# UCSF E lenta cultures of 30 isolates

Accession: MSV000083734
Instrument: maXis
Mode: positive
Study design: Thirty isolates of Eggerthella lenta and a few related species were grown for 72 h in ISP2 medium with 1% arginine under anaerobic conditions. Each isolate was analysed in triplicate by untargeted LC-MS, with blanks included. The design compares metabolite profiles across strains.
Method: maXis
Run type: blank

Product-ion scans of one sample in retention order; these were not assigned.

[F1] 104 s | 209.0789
-----
209.0768 = 100
201.0019 = 17
195.0218 = 20
191.0736 = 10
167.9990 = 15
167.0326 = 17
166.0590 = 17
162.0891 = 10
157.0537 = 17
151.9728 = 14
151.1110 = 11
151.0717 = 6
150.9729 = 16
149.9315 = 10
131.0037 = 13
125.9885 = 13
118.9817 = 14
116.0610 = 12
111.0801 = 16
109.0663 = 18
107.0846 = 18
99.0436 = 15
97.0679 = 11
84.9587 = 17
81.0671 = 17
79.0530 = 6
-----

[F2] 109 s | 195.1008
-----
195.0993 = 100
180.9670 = 10
179.1017 = 12
178.0935 = 8
176.9404 = 11
176.0701 = 9
173.0811 = 16
171.0109 = 12
167.9765 = 17
160.1236 = 14
159.1138 = 17
152.0892 = 15
150.0131 = 9
144.0144 = 7
141.9704 = 13
140.9555 = 14
135.1183 = 8
135.0438 = 40
134.0364 = 12
131.0061 = 10
119.9694 = 12
118.0567 = 23
110.0070 = 10
109.0996 = 13
99.0456 = 13
97.9870 = 12
97.0592 = 14
89.0626 = 11
83.0505 = 10
82.9361 = 15
80.9425 = 16
79.0367 = 7
-----

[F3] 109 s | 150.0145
-----
150.0159 = 100
139.9883 = 11
132.0011 = 32
131.9819 = 6
131.9407 = 10
128.0191 = 13
126.9522 = 12
122.0199 = 20
121.0249 = 7
118.9833 = 6
110.0083 = 16
108.9162 = 8
105.0359 = 14
104.0122 = 10
100.9566 = 9
90.9774 = 6
88.0130 = 17
87.0419 = 8
86.9949 = 8
85.9576 = 6
80.9806 = 9
-----

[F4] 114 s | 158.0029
-----
158.0053 = 35
153.0002 = 14
146.9627 = 18
144.9680 = 10
141.9682 = 8
141.1003 = 18
141.0148 = 17
140.9591 = 8
139.0762 = 34
135.9455 = 52
131.9767 = 14
131.0095 = 8
129.9575 = 12
128.9520 = 71
128.0227 = 11
125.9562 = 11
125.0026 = 54
123.0805 = 11
117.9894 = 12
117.9307 = 22
116.9773 = 100
115.9777 = 17
112.1091 = 17
111.1174 = 14
108.9953 = 13
106.9911 = 86
102.0955 = 13
101.0585 = 9
100.9945 = 9
99.0825 = 20
99.0434 = 25
98.9790 = 15
97.9941 = 15
97.0986 = 8
97.0664 = 17
82.9887 = 13
-----

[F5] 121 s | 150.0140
-----
150.0161 = 100
139.0087 = 15
132.0028 = 86
131.9669 = 7
131.9514 = 9
128.0194 = 11
127.9510 = 12
126.9695 = 14
121.0263 = 5
118.9842 = 12
117.0123 = 8
116.0595 = 9
113.9647 = 16
109.0678 = 9
105.0316 = 10
102.9706 = 9
97.9930 = 17
94.0175 = 12
91.9079 = 9
88.9501 = 11
88.0144 = 18
77.0051 = 10
-----

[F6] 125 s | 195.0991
-----
195.0993 = 100
188.9899 = 7
178.9648 = 12
176.9746 = 23
172.9736 = 12
170.9701 = 13
155.0773 = 15
155.0588 = 9
154.0252 = 14
153.0092 = 13
152.9621 = 14
152.9278 = 18
151.9664 = 13
148.9798 = 20
137.0952 = 9
135.0437 = 20
133.0822 = 14
115.0219 = 12
109.0706 = 15
107.0512 = 32
104.0073 = 15
96.0427 = 16
94.0744 = 9
84.9342 = 9
82.9331 = 12
-----

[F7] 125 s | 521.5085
-----
508.0210 = 12
507.4966 = 100
499.4919 = 14
498.4948 = 37
489.4804 = 14
479.7705 = 14
477.4295 = 11
451.9804 = 12
451.4942 = 42
451.1917 = 11
442.4898 = 22
432.4761 = 12
425.7668 = 15
406.9866 = 19
395.4852 = 17
392.9555 = 16
377.8862 = 8
340.1623 = 11
339.9126 = 13
325.1566 = 13
293.1387 = 13
276.0213 = 11
246.9188 = 11
229.9250 = 7
224.1008 = 10
192.8603 = 9
190.9835 = 8
190.9635 = 14
188.2144 = 11
170.9885 = 11
166.9527 = 10
137.0291 = 9
136.0587 = 12
135.9730 = 10
95.0096 = 15
84.9591 = 11
-----

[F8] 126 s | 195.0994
-----
195.0982 = 64
170.9776 = 11
163.1194 = 12
154.9697 = 10
152.0611 = 13
151.9726 = 11
151.0995 = 12
148.1165 = 6
144.9946 = 8
143.9765 = 13
139.0803 = 9
137.0956 = 13
136.0427 = 15
135.1189 = 7
135.0445 = 100
128.9480 = 12
125.9681 = 11
122.0771 = 16
117.9404 = 9
115.9190 = 12
107.0518 = 8
-----

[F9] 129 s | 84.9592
-----
85.0388 = 10
84.9594 = 100
84.0466 = 11
-----

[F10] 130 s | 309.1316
-----
309.1301 = 100
307.2058 = 4
307.1564 = 7
305.1576 = 10
291.9840 = 4
267.9780 = 5
267.0525 = 7
267.0256 = 4
261.0842 = 6
255.0463 = 8
249.1409 = 7
247.9203 = 10
246.8806 = 6
218.8786 = 8
216.9499 = 6
211.0544 = 13
185.9665 = 8
184.9018 = 9
179.1073 = 9
176.9298 = 6
174.9247 = 10
169.0857 = 5
161.1462 = 7
159.1419 = 9
142.0975 = 9
137.0927 = 5
137.0074 = 7
125.0243 = 7
120.0646 = 5
95.0870 = 7
80.9480 = 6
-----

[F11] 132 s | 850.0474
-----
850.0443 = 10
810.0084 = 3
809.0038 = 15
807.9996 = 100
807.8885 = 3
791.3726 = 4
696.9902 = 5
692.6844 = 3
675.9708 = 10
661.3360 = 3
656.3610 = 3
655.9800 = 10
543.9661 = 6
451.9510 = 3
386.4446 = 3
363.9705 = 3
340.9243 = 4
319.9298 = 9
313.0468 = 3
302.8144 = 2
299.9268 = 5
277.2737 = 2
273.8335 = 2
246.9241 = 6
245.9354 = 17
236.9631 = 3
232.9288 = 5
231.0333 = 2
228.9136 = 5
227.9232 = 8
182.9654 = 3
175.9838 = 3
167.9346 = 2
165.9453 = 4
152.9975 = 3
152.0804 = 2
-----

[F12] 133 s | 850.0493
-----
850.0399 = 16
810.0139 = 4
809.0027 = 22
808.0016 = 100
675.9832 = 14
563.9604 = 3
554.0068 = 3
543.9498 = 3
523.9519 = 4
489.8079 = 3
414.9382 = 3
411.9554 = 3
389.9323 = 3
369.0005 = 3
367.7460 = 3
339.9343 = 4
297.9243 = 4
292.9223 = 5
248.9149 = 8
248.8835 = 3
246.9263 = 5
241.9469 = 3
236.9575 = 4
229.9279 = 3
228.9133 = 6
227.9278 = 12
223.9391 = 3
216.9571 = 4
215.9707 = 3
212.9171 = 6
208.9259 = 4
191.9542 = 3
187.9430 = 3
185.9495 = 3
167.9385 = 4
129.9839 = 4
-----

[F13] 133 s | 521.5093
-----
507.4911 = 21
498.9934 = 28
498.4917 = 100
480.4680 = 19
451.4860 = 16
442.6757 = 19
412.9113 = 17
411.1422 = 12
382.0861 = 12
372.8473 = 22
342.9422 = 10
334.9631 = 12
326.9092 = 11
321.9261 = 10
310.7494 = 6
307.0088 = 12
290.8668 = 11
290.0891 = 5
278.9694 = 21
259.9348 = 13
258.9597 = 14
256.9800 = 13
251.1296 = 10
238.1058 = 16
229.9174 = 21
228.9076 = 14
216.0982 = 11
166.9527 = 19
159.0469 = 8
114.9527 = 15
111.9762 = 22
95.0077 = 18
-----

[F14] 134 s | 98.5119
-----
96.0075 = 24
90.9482 = 12
88.0243 = 34
88.0036 = 9
87.0760 = 6
87.0036 = 100
82.9475 = 6
80.9722 = 8
79.0160 = 11
77.9979 = 30
-----

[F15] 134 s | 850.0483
-----
850.0529 = 17
810.0181 = 3
809.0140 = 21
808.0023 = 100
807.9230 = 4
694.0173 = 3
675.9777 = 16
655.9720 = 6
583.9736 = 3
552.0065 = 3
543.9598 = 5
517.8431 = 3
471.9544 = 3
431.9451 = 6
359.9516 = 4
299.9213 = 4
297.9362 = 4
276.9787 = 3
262.9319 = 3
248.9114 = 3
245.9375 = 8
244.9237 = 3
241.9482 = 4
231.9144 = 4
227.9252 = 7
225.9288 = 3
216.9583 = 7
207.9815 = 3
195.0932 = 3
185.9494 = 3
180.0299 = 3
165.9791 = 3
164.9599 = 4
149.9480 = 3
134.9365 = 3
124.0277 = 3
-----

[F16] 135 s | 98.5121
-----
96.0095 = 45
87.0037 = 100
84.9918 = 14
82.9968 = 27
79.0184 = 53
77.9992 = 26
-----

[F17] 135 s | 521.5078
-----
510.5013 = 9
507.9966 = 12
507.4890 = 21
498.9945 = 27
498.4958 = 100
491.8289 = 10
463.0007 = 18
453.9913 = 14
451.4825 = 31
442.4868 = 61
433.9351 = 15
432.4981 = 10
427.8950 = 10
413.0173 = 17
395.4812 = 88
387.8178 = 12
383.9894 = 9
361.2051 = 19
323.0750 = 11
293.1290 = 11
255.9250 = 13
253.0386 = 12
250.9265 = 11
247.9237 = 9
238.9588 = 10
233.9312 = 11
229.9353 = 19
228.9151 = 13
223.9059 = 9
221.9464 = 16
218.9464 = 16
215.0246 = 10
207.9178 = 12
168.9768 = 12
163.0069 = 10
154.9296 = 12
-----

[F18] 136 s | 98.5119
-----
97.0003 = 23
96.0096 = 100
88.0247 = 58
87.0047 = 96
82.9969 = 32
79.0179 = 15
77.9976 = 48
-----

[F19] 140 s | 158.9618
-----
158.9596 = 25
153.9631 = 10
150.9715 = 12
147.9568 = 8
146.9579 = 15
141.9364 = 10
141.1364 = 10
141.0947 = 9
141.0536 = 14
139.9824 = 11
137.0026 = 10
132.9593 = 12
131.0333 = 16
128.9516 = 96
127.0056 = 9
125.0956 = 9
125.0006 = 13
124.9658 = 11
123.0848 = 13
118.0473 = 13
117.9343 = 33
117.0670 = 8
116.9761 = 71
116.9238 = 4
114.9508 = 9
107.9980 = 8
106.9912 = 100
99.9824 = 9
99.0782 = 10
97.9683 = 10
97.0615 = 9
75.0264 = 11
-----

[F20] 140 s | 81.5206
-----
79.0491 = 18
79.0173 = 100
76.5131 = 34
-----

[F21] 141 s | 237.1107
-----
237.1124 = 100
220.0749 = 17
219.0586 = 10
213.9264 = 25
212.9813 = 11
209.9341 = 11
193.1269 = 15
183.9123 = 6
181.1610 = 6
180.1097 = 9
179.1121 = 24
179.0651 = 23
177.8975 = 16
177.0586 = 8
176.9741 = 5
174.1045 = 14
166.9462 = 12
163.1148 = 22
161.9054 = 4
161.0950 = 11
159.1213 = 6
149.9041 = 7
137.0976 = 10
123.0798 = 13
123.0501 = 11
109.1016 = 7
95.0486 = 11
-----

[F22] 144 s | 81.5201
-----
79.1454 = 4
79.0173 = 100
76.5152 = 74
-----

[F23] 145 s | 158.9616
-----
153.9567 = 21
150.9722 = 14
148.9793 = 13
147.9665 = 15
146.9580 = 22
146.9358 = 11
141.9591 = 19
137.0999 = 13
136.9513 = 13
135.9498 = 31
131.9850 = 11
131.0498 = 13
130.9473 = 11
129.9537 = 15
128.9509 = 100
127.1338 = 12
127.0074 = 11
125.0981 = 17
125.0052 = 48
123.1215 = 13
117.9345 = 65
117.0373 = 18
116.9761 = 62
115.9789 = 15
112.9651 = 14
106.9897 = 40
100.9557 = 13
100.0729 = 12
99.0805 = 14
98.9513 = 11
98.0584 = 15
97.9685 = 23
95.0902 = 20
88.9923 = 16
84.0422 = 14
78.9972 = 31
-----

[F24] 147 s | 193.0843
-----
193.0831 = 100
185.0793 = 19
178.0272 = 33
177.0575 = 13
176.0984 = 23
170.9196 = 32
169.9448 = 24
168.9734 = 39
163.9247 = 42
157.0883 = 32
154.9945 = 9
152.9504 = 20
151.9514 = 18
149.0984 = 34
146.9847 = 39
145.9235 = 30
141.9713 = 31
140.9756 = 32
137.0142 = 38
135.0263 = 33
133.9406 = 25
131.0443 = 26
123.9613 = 22
123.0050 = 41
120.0876 = 30
107.0473 = 36
105.0714 = 42
95.0862 = 18
-----

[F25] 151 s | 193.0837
-----
179.1049 = 14
177.1313 = 18
176.0384 = 20
171.1803 = 22
171.0043 = 26
170.9180 = 23
169.9525 = 14
169.0305 = 21
166.9481 = 15
160.9637 = 18
157.0887 = 19
153.0203 = 23
152.9601 = 19
152.0599 = 22
151.9383 = 16
151.1115 = 42
149.0664 = 39
148.1069 = 16
148.0499 = 21
141.9745 = 19
139.9598 = 21
135.0431 = 100
134.8978 = 21
134.0664 = 19
134.0041 = 15
132.0583 = 17
127.9527 = 18
124.9890 = 14
123.9652 = 13
117.0996 = 23
108.0476 = 32
97.9901 = 16
95.0842 = 16
89.0527 = 23
84.9580 = 31
81.0343 = 21
-----

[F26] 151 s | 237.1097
-----
237.1118 = 100
235.1620 = 11
230.9561 = 12
227.0602 = 11
220.0223 = 13
218.1263 = 11
217.9565 = 7
213.9211 = 16
208.1671 = 8
197.9964 = 7
196.9621 = 15
195.9172 = 16
191.1436 = 10
182.0920 = 14
181.1210 = 13
179.0783 = 13
176.9906 = 16
175.0031 = 10
168.9222 = 12
165.0348 = 11
163.1134 = 16
159.0394 = 16
159.0035 = 13
157.9169 = 9
157.1735 = 16
156.9311 = 5
155.1183 = 19
143.0677 = 10
125.0619 = 13
123.0800 = 10
123.0380 = 10
122.0995 = 5
121.0987 = 18
97.0654 = 10
86.0956 = 11
85.0628 = 12
-----

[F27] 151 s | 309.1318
-----
309.1335 = 100
307.2161 = 17
292.0967 = 7
274.8785 = 6
269.0446 = 6
253.1414 = 11
250.9979 = 9
239.1073 = 7
236.1233 = 7
234.1051 = 8
232.8526 = 9
230.1487 = 5
202.8760 = 8
188.9404 = 7
185.0084 = 7
177.1704 = 11
177.1267 = 6
167.9996 = 5
164.0801 = 6
163.0755 = 5
160.9936 = 6
158.9613 = 6
155.9741 = 8
139.1474 = 8
137.0096 = 6
134.0965 = 8
126.1288 = 6
125.0975 = 7
123.0785 = 7
121.0133 = 6
117.0918 = 7
112.0863 = 8
101.0589 = 9
99.0446 = 8
97.9917 = 6
93.0452 = 9
-----

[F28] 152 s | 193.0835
-----
193.0818 = 100
181.1205 = 36
174.0985 = 35
172.1311 = 25
170.9740 = 21
168.9503 = 54
161.0655 = 39
159.0056 = 26
152.9014 = 20
145.0761 = 34
139.0064 = 25
136.0481 = 28
135.0808 = 31
135.0455 = 25
133.0778 = 30
117.9626 = 30
117.0915 = 19
107.0521 = 32
99.0459 = 44
91.0486 = 16
91.0099 = 23
87.0430 = 31
82.9327 = 17
-----

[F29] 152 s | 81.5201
-----
79.5179 = 13
79.0180 = 100
76.5143 = 79
-----

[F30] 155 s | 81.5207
-----
79.0177 = 89
78.8222 = 17
77.3535 = 39
77.0163 = 24
76.5157 = 100
-----

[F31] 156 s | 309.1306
-----
309.1313 = 100
275.0218 = 7
263.1197 = 7
258.8640 = 8
256.1217 = 9
251.0419 = 8
250.1152 = 7
249.1051 = 6
242.9138 = 9
240.0815 = 6
239.1171 = 8
238.1215 = 7
237.0964 = 11
230.8837 = 7
228.1348 = 10
227.9561 = 7
227.1051 = 9
226.9885 = 9
219.8749 = 8
217.0089 = 9
215.1418 = 9
206.2161 = 9
198.8594 = 12
171.0150 = 8
167.0693 = 6
161.1221 = 8
160.8972 = 7
157.9762 = 7
157.1701 = 9
156.1156 = 8
156.0909 = 11
147.0514 = 6
141.1229 = 8
126.1251 = 8
115.0794 = 13
99.9820 = 6
-----

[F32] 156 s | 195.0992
-----
195.0998 = 100
192.9066 = 9
192.1060 = 18
186.9681 = 7
181.0023 = 17
179.0542 = 7
168.9427 = 15
168.9256 = 14
159.0073 = 16
158.9507 = 6
154.9641 = 13
153.0911 = 12
152.9470 = 20
151.9644 = 13
151.0075 = 10
141.9492 = 15
139.0751 = 22
139.0175 = 15
137.0932 = 13
137.0589 = 11
136.9310 = 21
136.0790 = 17
135.0427 = 21
123.9866 = 18
123.0406 = 10
121.1018 = 14
118.9191 = 15
109.1012 = 8
97.0682 = 18
93.0681 = 19
84.0811 = 14
84.0556 = 16
-----

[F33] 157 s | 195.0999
-----
195.0985 = 100
179.1220 = 14
178.9192 = 14
176.0236 = 18
175.1184 = 11
175.0490 = 18
170.9684 = 24
168.9908 = 12
166.9482 = 18
164.0308 = 12
163.1291 = 15
161.0949 = 19
159.1149 = 11
157.1987 = 16
154.9933 = 13
154.0554 = 11
151.9608 = 10
141.0055 = 5
137.0589 = 11
136.9291 = 13
135.0740 = 13
135.0434 = 64
133.9700 = 21
131.9486 = 12
131.0482 = 13
125.9624 = 24
118.0426 = 10
112.9895 = 7
111.0814 = 21
110.9742 = 13
108.9608 = 19
107.0472 = 15
98.9975 = 11
-----

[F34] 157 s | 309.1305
-----
309.1339 = 100
307.3058 = 7
307.2472 = 10
307.1837 = 8
307.1502 = 13
290.1967 = 9
285.0603 = 8
269.2938 = 6
260.9292 = 9
259.9537 = 9
256.9440 = 11
251.1156 = 15
250.1249 = 6
237.9440 = 8
237.1104 = 6
218.8624 = 8
210.9883 = 11
205.1064 = 11
202.1121 = 9
197.1279 = 8
195.0922 = 14
194.0952 = 8
184.8855 = 7
183.1049 = 7
175.1222 = 8
171.0083 = 7
163.0683 = 8
162.1343 = 7
158.0219 = 9
137.0569 = 7
129.0640 = 10
123.0797 = 8
121.0080 = 7
114.9165 = 8
97.9879 = 14
95.0848 = 12
-----

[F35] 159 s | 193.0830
-----
193.0845 = 100
186.9705 = 12
184.9530 = 10
181.0826 = 19
178.9015 = 10
175.0334 = 20
170.9810 = 13
170.9617 = 14
168.9502 = 26
164.9815 = 16
163.9155 = 12
161.9399 = 12
156.9580 = 20
156.0787 = 17
152.9642 = 28
151.9797 = 12
141.0938 = 14
139.0043 = 15
137.0538 = 8
135.0442 = 26
134.9639 = 10
130.9239 = 17
124.0906 = 12
115.0750 = 15
110.9396 = 13
96.0874 = 25
93.0722 = 17
89.0569 = 19
-----

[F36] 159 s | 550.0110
-----
531.4969 = 34
528.0037 = 33
526.9847 = 20
518.9977 = 31
511.2362 = 14
507.4893 = 38
498.7292 = 23
496.4830 = 16
481.5009 = 15
475.0579 = 19
472.9715 = 20
433.9493 = 14
432.4763 = 17
428.4648 = 14
426.1567 = 15
401.0020 = 17
399.0042 = 19
365.1594 = 17
344.0201 = 15
321.1146 = 18
285.1244 = 15
267.1192 = 15
248.9163 = 17
243.9403 = 27
232.9203 = 14
213.8654 = 14
206.0424 = 14
204.9602 = 17
184.9614 = 18
183.0850 = 17
172.0724 = 18
156.9827 = 16
153.0645 = 14
132.9275 = 14
131.9735 = 15
115.9608 = 100
-----

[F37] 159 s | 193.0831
-----
193.0854 = 100
172.0095 = 7
170.9707 = 11
169.9455 = 7
157.0722 = 7
152.9651 = 10
152.1219 = 5
151.9625 = 7
150.9322 = 6
150.1087 = 10
150.0211 = 11
149.0730 = 7
140.9917 = 7
136.0465 = 7
135.0447 = 34
134.9503 = 5
126.9727 = 5
123.9627 = 8
122.9540 = 5
121.0214 = 4
119.0081 = 8
108.9285 = 7
107.0501 = 11
106.9814 = 7
105.0680 = 7
98.9839 = 7
97.9922 = 7
97.1054 = 7
88.9497 = 7
-----

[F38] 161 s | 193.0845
-----
193.0830 = 100
187.0707 = 8
182.0883 = 8
177.1315 = 5
175.0943 = 8
172.9969 = 10
170.9758 = 14
170.9471 = 6
170.0472 = 4
168.9777 = 5
168.9587 = 8
165.0573 = 6
153.9462 = 6
152.9375 = 7
151.1157 = 5
151.0422 = 10
150.9679 = 7
150.9385 = 11
149.0232 = 6
145.9802 = 8
141.9682 = 5
137.0587 = 7
135.0431 = 23
128.0214 = 6
119.0476 = 8
116.0000 = 5
115.0544 = 5
107.0868 = 7
107.0564 = 15
103.0570 = 10
97.9915 = 10
97.0625 = 15
-----

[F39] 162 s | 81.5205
-----
79.3326 = 5
79.1318 = 7
79.0181 = 76
76.5156 = 100
-----

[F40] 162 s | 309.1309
-----
309.1307 = 100
307.2672 = 7
307.1176 = 7
303.1797 = 7
282.0619 = 6
265.0799 = 7
251.1288 = 10
246.9104 = 9
237.1085 = 14
233.0030 = 6
229.8974 = 6
229.1462 = 9
226.1713 = 10
207.0598 = 7
181.0524 = 7
173.1320 = 7
165.9905 = 8
165.0515 = 9
163.0777 = 10
163.0398 = 8
162.1350 = 6
151.9758 = 6
145.0524 = 7
143.9982 = 7
139.1097 = 7
131.0369 = 6
130.9436 = 6
123.0786 = 8
122.9926 = 6
121.0159 = 8
115.0382 = 8
112.0434 = 7
109.0996 = 8
108.9939 = 8
107.0958 = 8
99.0797 = 8
-----
